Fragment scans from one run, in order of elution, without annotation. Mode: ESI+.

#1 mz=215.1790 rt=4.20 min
54.9401[4]
69.9600[4]
71.9414[10]
71.9464[11]
84.0841[3]
89.0327[7]
113.9509[100]
114.0462[7]
128.0901[10]
131.0826[20]
131.9617[34]
133.1005[2]
141.9563[2]
154.9304[4]
154.9785[67]
155.0024[9]
155.0806[2]
170.0950[7]
173.1304[14]
173.1440[2]
174.0093[8]
198.1395[10]
215.1780[20]

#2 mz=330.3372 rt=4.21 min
65.0400[4]
91.0554[69]
98.9855[4]
121.0229[2]
149.0231[100]
205.0867[33]
239.0778[5]
313.1431[70]
313.2458[6]
330.3352[13]

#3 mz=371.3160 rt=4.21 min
59.0634[47]
71.0890[4]
83.0497[3]
88.1119[6]
101.0590[10]
111.0425[41]
129.0545[100]
133.0679[8]
147.0608[29]
241.1762[23]
259.1833[15]
312.2981[56]

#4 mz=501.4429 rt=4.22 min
59.0613[23]
59.0719[22]
111.0962[7]
148.0184[16]
413.2700[13]
484.2792[7]
501.4354[100]

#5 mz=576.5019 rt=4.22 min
149.1303[2]
279.2323[33]
319.2592[2]
375.3251[4]
461.3629[2]
489.3852[3]
523.4479[4]
541.4619[18]
559.2709[3]
559.3227[2]
559.4698[100]
576.4993[57]

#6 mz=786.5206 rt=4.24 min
59.0627[4]
184.0739[40]
185.0772[1]
335.2585[18]
337.2748[19]
339.2802[1]
361.2802[1]
645.4429[1]
645.5098[4]
751.4921[3]
768.5585[6]
769.4985[8]
769.5342[3]
786.5198[100]

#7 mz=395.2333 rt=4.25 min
81.0740[78]
133.1080[100]

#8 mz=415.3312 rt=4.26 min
59.0624[100]
88.1130[25]
119.0844[16]
163.1506[3]
301.1489[12]
302.1509[16]
397.3174[27]
397.3503[18]

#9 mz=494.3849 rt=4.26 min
79.0596[2]
91.0554[5]
102.1284[3]
107.0870[5]
135.0801[100]
393.2569[5]
417.3345[49]
434.2736[6]
441.3598[4]
459.3448[7]
477.3478[17]
477.3700[6]
494.3893[54]

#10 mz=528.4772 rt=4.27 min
88.1154[37]
103.0411[2]
339.2981[13]
361.3092[6]
405.3745[3]
470.3304[3]
493.3889[18]
511.3441[11]
528.4766[100]

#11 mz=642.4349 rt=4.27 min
119.0842[22]
129.0585[6]
211.2068[25]
252.1145[4]
252.1426[17]
339.2560[7]
355.0706[3]
357.0667[13]
357.2591[65]
369.2262[5]
369.3604[8]
473.3200[35]
481.3555[3]
491.3339[100]
597.3426[17]
625.3831[24]
625.4063[88]
642.4420[67]

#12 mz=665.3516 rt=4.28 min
88.1123[2]
119.0848[12]
133.0655[11]
195.1251[3]
235.1536[6]
237.1608[23]
279.1199[5]
279.1381[1]
411.1823[7]
413.1910[3]
429.2030[3]
441.1923[3]
618.1745[6]
620.2969[2]
635.1682[10]
665.3490[100]

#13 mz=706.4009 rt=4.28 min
88.1128[11]
184.0782[5]
413.2857[8]
495.4344[2]
495.4475[6]
618.1860[2]
646.1783[22]
671.4898[10]
689.4195[5]
706.4066[100]

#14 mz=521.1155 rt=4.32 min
59.0671[12]
207.0332[40]
223.0639[66]
281.0525[100]
297.0795[14]
521.1171[68]

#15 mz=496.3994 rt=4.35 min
85.0989[5]
104.1041[9]
167.0670[27]
179.1052[17]
184.0741[51]
205.1146[4]
205.1651[8]
247.1728[4]
261.1847[2]
275.2034[5]
279.2018[7]
283.1700[14]
293.2098[2]
307.2439[3]
313.2763[19]
317.2484[13]
377.2661[22]
391.3271[16]
401.3506[6]
414.2671[15]
419.3447[15]
419.3600[53]
436.2317[15]
437.3617[58]
461.3619[90]
478.3353[33]
479.3774[100]
496.3953[53]

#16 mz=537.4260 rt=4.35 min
59.0632[14]
146.1568[1]
187.1328[3]
351.2220[3]
537.4296[100]

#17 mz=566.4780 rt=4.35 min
59.0658[1]
86.0930[1]
88.1140[33]
149.0254[1]
176.1285[4]
184.0807[3]
198.0907[1]
212.1477[3]
369.3591[4]
381.3287[1]
407.3548[3]
413.3244[3]
421.3634[4]
479.3664[6]
531.4422[2]
548.3492[4]
548.3792[10]
548.4037[2]
548.4451[4]
564.6754[5]
566.4749[100]

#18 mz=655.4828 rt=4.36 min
59.0657[2]
155.1064[2]
265.1423[2]
390.3374[1]
467.3672[13]
480.3589[1]
488.3153[1]
579.4153[2]
582.2369[6]
582.2658[1]
595.2280[1]
597.4062[2]
597.4321[2]
619.4182[2]
638.3069[19]
655.4806[100]

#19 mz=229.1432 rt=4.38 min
54.9432[3]
55.0571[20]
59.0627[7]
95.0835[14]
95.9642[23]
101.0581[14]
111.0369[10]
127.0844[28]
127.9513[14]
127.9571[32]
128.0689[5]
153.0680[17]
168.9826[26]
169.9699[24]
187.1071[100]
187.1487[43]
188.0099[26]
212.0933[7]
212.1128[27]
213.1305[7]
229.1422[7]

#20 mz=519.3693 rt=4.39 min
59.0636[4]
129.0989[1]
177.0504[1]
181.0822[1]
235.0640[1]
347.2972[1]
398.9762[1]
413.2713[1]
459.1864[1]
459.2635[1]
459.3422[1]
460.2441[1]
486.1189[1]
501.3480[13]
501.3869[1]
519.3654[100]

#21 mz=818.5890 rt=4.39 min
184.0732[10]
427.2825[1]
635.4645[2]
677.4692[1]
759.4561[2]
760.5897[2]
775.4767[1]
782.5473[1]
800.5737[16]
801.5058[1]
818.5858[100]

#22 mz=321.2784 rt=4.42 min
59.0663[6]
81.0714[5]
156.9645[13]
201.0165[11]
237.1381[8]
238.1117[12]
261.1195[16]
271.2383[4]
303.3043[9]
321.2752[100]

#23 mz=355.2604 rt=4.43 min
83.0876[3]
121.1003[2]
303.3044[6]
321.3176[13]
338.3422[100]
355.2589[31]

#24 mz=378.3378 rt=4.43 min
74.0969[5]
88.1149[8]
145.1244[5]
149.0224[4]
179.0985[3]
257.9809[5]
277.1113[11]
279.0908[39]
284.9612[7]
284.9768[11]
297.0168[15]
311.0182[4]
378.3378[100]

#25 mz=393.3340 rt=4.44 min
57.0729[4]
71.0876[5]
72.0905[2]
93.0738[12]
95.0949[4]
114.1420[2]
137.0970[19]
149.0233[76]
150.0266[80]
151.0289[37]
167.0318[8]
167.0401[2]
168.0353[15]
169.0380[11]
268.1198[2]
279.1627[7]
280.1635[13]
281.1570[7]
281.1698[3]
291.1890[2]
333.1458[4]
393.3311[100]

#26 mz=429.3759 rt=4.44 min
67.0583[14]
88.1129[32]
97.0796[6]
102.1298[23]
109.1032[75]
135.0773[13]
137.0926[27]
165.0882[100]
166.9839[22]
205.1154[49]
249.0501[9]
369.0972[11]
393.3770[56]
411.3825[78]

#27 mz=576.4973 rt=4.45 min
279.2302[3]
319.2635[3]
403.3611[3]
415.3576[4]
417.3742[2]
447.3438[3]
475.3782[5]
520.1097[3]
523.4559[5]
541.4590[23]
559.3444[4]
559.3605[2]
559.4691[100]
576.4952[34]

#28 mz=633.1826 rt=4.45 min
497.1201[1]
497.1444[1]
498.1496[28]
513.1359[1]
543.1370[1]
555.1154[2]
555.1464[7]
556.1652[14]
557.1686[6]
560.1398[7]
560.1548[3]
571.1777[42]
573.1604[2]
574.1653[2]
590.1509[2]
615.1625[12]
615.1970[2]
616.1743[54]
618.1295[3]
618.1818[3]
633.1786[100]

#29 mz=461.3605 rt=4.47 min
59.0595[2]
69.0703[3]
109.0996[9]
119.0825[10]
125.0632[5]
149.0599[17]
151.0796[10]
179.0737[22]
191.0715[2]
191.1076[4]
217.1167[4]
355.2145[8]
360.3229[5]
419.3413[4]
425.3402[13]
443.3336[38]
443.3564[91]
461.3549[100]

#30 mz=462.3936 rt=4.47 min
151.0773[3]
164.9860[5]
165.0938[2]
177.0910[2]
179.0014[13]
203.1084[4]
247.0657[8]
261.0785[3]
329.1426[3]
409.3780[4]
427.2505[100]
427.3511[2]
427.3831[7]
444.3801[21]
445.2576[2]
462.3911[20]

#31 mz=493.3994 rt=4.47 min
59.0640[14]
102.1318[8]
131.0531[6]
131.0812[5]
141.0040[7]
141.0714[7]
143.0892[11]
147.1152[15]
159.0793[23]
171.0189[9]
205.0415[11]
211.0532[7]
223.0508[100]
241.0587[11]
271.2097[11]
279.1222[13]
287.0193[7]
305.0285[18]
307.1129[7]
308.1057[7]
335.1774[7]
364.1742[11]
381.0631[12]
433.2832[5]
437.1236[15]
475.3379[6]
476.3030[8]
493.3974[60]

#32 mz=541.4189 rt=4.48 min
59.0635[34]
204.1094[20]
224.0720[11]
295.1843[12]
363.3257[20]
421.3229[22]
481.2149[15]
524.1081[32]
541.4203[100]

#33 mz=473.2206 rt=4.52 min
117.0106[2]
147.0207[14]
147.1168[5]
159.0205[2]
165.0305[6]
210.9908[5]
229.0026[5]
305.0341[6]
361.0975[14]
417.1587[100]
473.2213[44]

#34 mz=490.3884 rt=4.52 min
83.0908[3]
100.1127[15]
161.0979[5]
249.0663[11]
305.1192[4]
305.1330[7]
335.1755[3]
361.1909[58]
377.0813[2]
417.2561[38]
473.3177[100]

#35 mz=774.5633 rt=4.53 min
184.0733[22]
756.5505[71]
774.5592[100]

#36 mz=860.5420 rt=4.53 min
203.1803[2]
269.2273[2]
359.2580[2]
361.2741[89]
385.2729[100]
825.5059[13]
843.5141[40]
860.5356[57]

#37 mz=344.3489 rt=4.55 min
88.1150[2]
98.9856[9]
152.0599[3]
174.9902[11]
215.0237[7]
233.0413[2]
250.9989[8]
251.0403[3]
327.0094[18]
327.0779[68]
327.1957[2]
327.2130[2]
327.2998[3]
344.3499[100]

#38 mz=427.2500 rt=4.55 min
88.1179[1]
135.1105[2]
164.9870[10]
164.9986[2]
179.0038[17]
180.9762[2]
205.0148[2]
247.0618[10]
427.2536[100]

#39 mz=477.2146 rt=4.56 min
147.1175[2]
159.0807[3]
193.0404[3]
205.0411[3]
213.1627[4]
215.1426[12]
223.0516[20]
241.0607[2]
243.1740[5]
271.2057[21]
279.1149[31]
297.1255[2]
305.0334[19]
335.1768[59]
361.0966[44]
417.1591[100]
477.2173[6]

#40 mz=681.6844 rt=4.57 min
59.0636[3]
313.2741[2]
344.3531[16]
453.1231[5]
509.1888[18]
565.2442[13]
565.2766[6]
621.3132[100]
621.4183[3]
646.4639[3]
663.4785[3]
664.4495[5]
681.6762[4]

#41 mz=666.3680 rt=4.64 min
335.1762[2]
433.1541[3]
453.1235[3]
509.1850[13]
565.2473[8]
621.3094[100]
666.3680[81]

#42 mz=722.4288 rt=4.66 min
102.1282[22]
433.1540[2]
509.1847[8]
565.2468[6]
621.3096[100]
722.4225[94]

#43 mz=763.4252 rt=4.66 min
84.0859[4]
101.1086[2]
142.1313[6]
143.0828[5]
143.1171[69]
143.1542[91]
184.0714[8]
185.0764[6]
313.2765[9]
314.2684[3]
355.0687[2]
557.1622[5]
565.2584[5]
587.4627[16]
616.1740[47]
621.3059[18]
622.3276[3]
622.4848[38]
634.3423[3]
643.2640[3]
643.2872[11]
643.3093[8]
703.2992[100]
704.3087[2]
721.2908[2]

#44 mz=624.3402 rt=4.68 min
215.1417[3]
216.1457[5]
223.0519[9]
224.0553[10]
225.0579[8]
242.0652[3]
271.2078[4]
272.2085[8]
273.2133[7]
279.1138[8]
280.1208[11]
281.1200[11]
282.1221[5]
335.1787[5]
336.1829[7]
337.1804[9]
338.1900[6]
398.0662[3]
399.0651[3]
435.1601[5]
454.1311[9]
455.1303[24]
456.1338[16]
510.1876[15]
511.1901[78]
512.1950[100]
567.2575[25]
568.2570[86]

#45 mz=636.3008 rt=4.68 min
339.2888[16]
509.1955[29]
565.2482[5]
601.5159[5]
618.1674[26]
621.3075[100]

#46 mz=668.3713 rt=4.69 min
435.1564[2]
454.1323[4]
455.1249[2]
510.1824[5]
511.1856[7]
566.2592[2]
567.2502[5]
621.3192[2]
622.3163[12]
623.3174[83]
627.3341[3]
668.3768[100]

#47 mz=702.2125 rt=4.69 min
73.0491[2]
147.0659[2]
149.0438[2]
207.0308[5]
221.0822[2]
223.0637[17]
266.9988[18]
281.0509[24]
297.0829[11]
315.0956[4]
324.9899[2]
341.0183[40]
355.0706[77]
371.1012[73]
415.0324[2]
429.0894[54]
445.1214[47]
463.1286[2]
503.1151[2]
519.1382[5]
643.2841[2]
644.2980[11]
651.1574[2]
667.1776[15]
685.1903[2]
702.2146[100]

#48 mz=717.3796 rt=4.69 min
97.0769[68]
184.0654[4]
184.0804[7]
339.2888[11]
575.5021[4]
576.5142[33]
616.1683[73]
616.1967[7]
621.3156[19]
643.3051[8]
644.3156[35]
682.5292[20]
717.3711[100]

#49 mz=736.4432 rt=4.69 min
74.0993[2]
115.0873[3]
116.1057[3]
116.1441[77]
509.1841[2]
547.4750[30]
621.3049[5]
622.2985[6]
623.3229[4]
736.4432[100]

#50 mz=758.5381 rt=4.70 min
184.0735[100]
283.2265[2]
285.2430[11]
311.2575[38]
337.2751[10]
487.2967[3]
513.3085[3]
547.4725[74]
565.4796[14]
599.5024[11]
617.5128[8]
621.3099[4]
698.2330[3]
740.5076[8]
740.5437[3]
756.1424[3]

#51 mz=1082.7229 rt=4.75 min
425.3777[2]
426.3824[4]
427.3603[6]
427.3945[3]
443.3942[3]
444.3873[51]
445.3692[3]
445.3985[3]
460.4203[8]
461.3413[3]
461.4152[11]
461.4355[3]
462.3945[100]
509.1846[2]
565.2444[3]
566.2454[3]
621.3118[47]
622.3126[41]
623.3176[24]
638.3340[11]
639.3426[14]
640.3478[6]
643.2944[5]
644.2975[6]
651.5026[2]
1065.7136[4]

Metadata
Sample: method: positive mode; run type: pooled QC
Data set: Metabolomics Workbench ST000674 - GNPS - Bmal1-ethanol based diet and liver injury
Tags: Metabolomics Workbench, ST000674, MS analysis
MassIVE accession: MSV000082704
